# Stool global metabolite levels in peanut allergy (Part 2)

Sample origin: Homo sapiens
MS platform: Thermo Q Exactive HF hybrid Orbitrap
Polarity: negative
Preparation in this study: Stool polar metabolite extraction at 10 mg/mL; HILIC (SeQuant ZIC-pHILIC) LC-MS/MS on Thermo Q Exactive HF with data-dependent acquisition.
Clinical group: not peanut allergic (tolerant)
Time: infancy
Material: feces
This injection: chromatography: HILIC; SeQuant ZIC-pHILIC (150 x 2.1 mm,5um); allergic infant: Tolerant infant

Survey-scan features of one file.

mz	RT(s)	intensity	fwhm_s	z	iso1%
115.0756	407	1.4e5	29	-	-
395.1189	407	9.0e4	22	-	-
80.0107	407	6.9e4	13	-	-
92.0206	407	6.6e4	35	-	-
775.2116	407	4.9e4	13	-	-
185.0451	407	4.0e4	10	-	-
245.0931	407	3.8e4	12	-	-
761.2171	407	3.5e4	14	-	-
87.0296	407	3.4e4	17	-	-
93.0176	407	3.4e4	11	-	-
210.1255	408	1.0e5	38	2	33
196.0610	408	4.5e4	16	-	-
165.0402	408	4.5e4	25	-	-
983.2714	408	3.7e4	24	-	-
169.0976	408	3.5e4	13	-	-
91.0055	408	2.9e4	17	-	-
110.0349	410	1.5e5	17	-	-
73.0392	410	1.4e5	8	-	-
111.0189	410	9.3e4	11	-	-
412.9781	410	6.9e4	22	-	-
609.1348	410	6.4e4	12	-	-
115.0392	410	5.4e4	21	-	-
222.0615	410	5.3e4	19	-	-
93.0003	410	5.0e4	23	-	-
150.0550	410	4.9e4	11	-	-
94.9626	410	4.6e4	65	-	-
161.0077	410	4.5e4	16	-	-
122.0238	410	3.9e4	42	-	-
342.0766	410	3.9e4	12	-	-
683.1653	410	3.9e4	25	-	-
171.0657	410	3.0e4	11	-	-
353.1092	410	3.0e4	27	-	-
280.0755	412	1.9e5	28	1	22
113.0234	412	1.2e5	20	-	-
344.1821	412	8.2e4	36	-	-
116.0708	412	7.7e4	30	-	-
91.0052	412	3.1e4	37	-	-
165.0548	412	2.9e4	9	-	-
134.0531	412	2.8e4	14	-	-
487.1671	413	1.8e5	26	1	26
